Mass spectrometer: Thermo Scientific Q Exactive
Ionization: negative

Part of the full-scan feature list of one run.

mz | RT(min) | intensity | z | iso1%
135.045 | 15.38 | 1.1e5 | - | -
98.974 | 15.38 | 7.1e4 | - | -
247.990 | 15.38 | 5.1e4 | - | -
123.036 | 15.41 | 4.8e4 | - | -
260.976 | 15.42 | 1.3e5 | - | -
245.845 | 15.42 | 5.7e4 | - | -
175.061 | 15.42 | 4.7e4 | - | -
141.070 | 15.43 | 8.1e4 | - | -
92.011 | 15.44 | 3.3e5 | - | -
72.993 | 15.44 | 2.8e5 | - | -
117.056 | 15.44 | 2.8e5 | - | -
100.004 | 15.44 | 2.7e5 | - | -
94.972 | 15.44 | 2.6e5 | - | -
90.028 | 15.44 | 1.7e5 | - | -
130.051 | 15.44 | 1.7e5 | - | -
122.025 | 15.44 | 1.6e5 | - | -
144.066 | 15.44 | 1.5e5 | - | -
224.165 | 15.44 | 9.5e4 | - | -
112.999 | 15.44 | 9.1e4 | - | -
253.144 | 15.44 | 8.0e4 | - | -
110.025 | 15.44 | 7.9e4 | - | -
127.015 | 15.44 | 7.6e4 | - | -
107.036 | 15.44 | 7.4e4 | - | -
172.098 | 15.44 | 5.8e4 | - | -
194.068 | 15.44 | 5.5e4 | - | -
149.047 | 15.44 | 5.0e4 | - | -
88.997 | 15.44 | 4.6e4 | - | -
156.998 | 15.46 | 1.1e5 | - | -
174.992 | 15.46 | 1.1e5 | - | -
314.946 | 15.46 | 6.1e4 | - | -
141.071 | 15.47 | 7.7e4 | - | -
221.800 | 15.47 | 5.3e4 | - | -
133.051 | 15.47 | 5.2e4 | - | -
97.000 | 15.49 | 9.6e4 | - | -
298.931 | 15.50 | 1.1e5 | - | -
140.964 | 15.50 | 7.0e4 | - | -
147.030 | 15.51 | 3.2e5 | - | -
212.835 | 15.51 | 1.6e5 | - | -
214.833 | 15.51 | 1.2e5 | - | -
120.041 | 15.51 | 5.8e4 | - | -
203.023 | 15.51 | 5.0e4 | - | -
96.960 | 15.52 | 4.6e5 | - | -
505.988 | 15.52 | 1.1e5 | - | -
177.040 | 15.52 | 1.1e5 | - | -
434.864 | 15.52 | 7.5e4 | - | -
456.846 | 15.52 | 4.8e4 | - | -
216.830 | 15.52 | 4.7e4 | - | -
111.009 | 15.53 | 3.5e5 | - | -
314.905 | 15.54 | 3.5e5 | - | -
99.926 | 15.54 | 1.1e5 | - | -
532.841 | 15.54 | 8.4e4 | - | -
186.965 | 15.54 | 5.0e4 | - | -
117.929 | 15.55 | 1.5e5 | - | -
158.939 | 15.55 | 1.5e5 | - | -
96.976 | 15.55 | 1.3e5 | - | -
184.985 | 15.55 | 7.2e4 | - | -
197.895 | 15.56 | 1.9e5 | 1 | 9
97.974 | 15.56 | 6.2e4 | - | -
390.900 | 15.57 | 3.1e5 | - | -
412.882 | 15.57 | 2.6e5 | - | -
510.858 | 15.57 | 1.4e5 | - | -
512.822 | 15.57 | 1.1e5 | - | -
488.877 | 15.57 | 9.7e4 | - | -
608.836 | 15.57 | 6.4e4 | - | -
414.846 | 15.57 | 5.5e4 | - | -
179.056 | 15.57 | 5.3e4 | - | -
586.854 | 15.57 | 5.3e4 | - | -
334.879 | 15.58 | 2.1e5 | - | -
352.890 | 15.58 | 1.2e5 | - | -
432.856 | 15.58 | 8.5e4 | - | -
610.799 | 15.58 | 7.8e4 | - | -
278.949 | 15.58 | 6.8e4 | - | -
242.080 | 15.58 | 6.0e4 | - | -
534.804 | 15.58 | 4.7e4 | - | -
158.925 | 15.59 | 4.6e4 | - | -
118.993 | 15.61 | 4.2e5 | 1 | 6
80.963 | 15.61 | 4.8e4 | - | -
96.939 | 15.62 | 3.5e5 | - | -
138.980 | 15.63 | 9.9e4 | - | -
97.000 | 15.65 | 2.4e5 | - | -
105.955 | 15.66 | 1.2e5 | - | -
454.838 | 15.66 | 6.7e4 | - | -
126.905 | 15.68 | 1.5e5 | - | -
123.036 | 15.68 | 1.0e5 | - | -
96.960 | 15.72 | 2.8e5 | - | -
236.903 | 15.72 | 8.9e4 | - | -
118.993 | 15.73 | 3.6e5 | - | -
269.212 | 15.76 | 3.1e5 | - | -
264.109 | 15.76 | 2.5e5 | - | -
108.046 | 15.76 | 2.4e5 | - | -
185.118 | 15.76 | 2.1e5 | - | -
173.118 | 15.76 | 2.1e5 | - | -
213.149 | 15.76 | 2.1e5 | - | -
159.102 | 15.76 | 2.0e5 | - | -
144.045 | 15.76 | 2.0e5 | - | -
224.165 | 15.76 | 2.0e5 | - | -
204.087 | 15.76 | 1.8e5 | - | -
145.087 | 15.76 | 1.5e5 | - | -
199.134 | 15.76 | 1.5e5 | - | -
163.080 | 15.76 | 1.4e5 | - | -
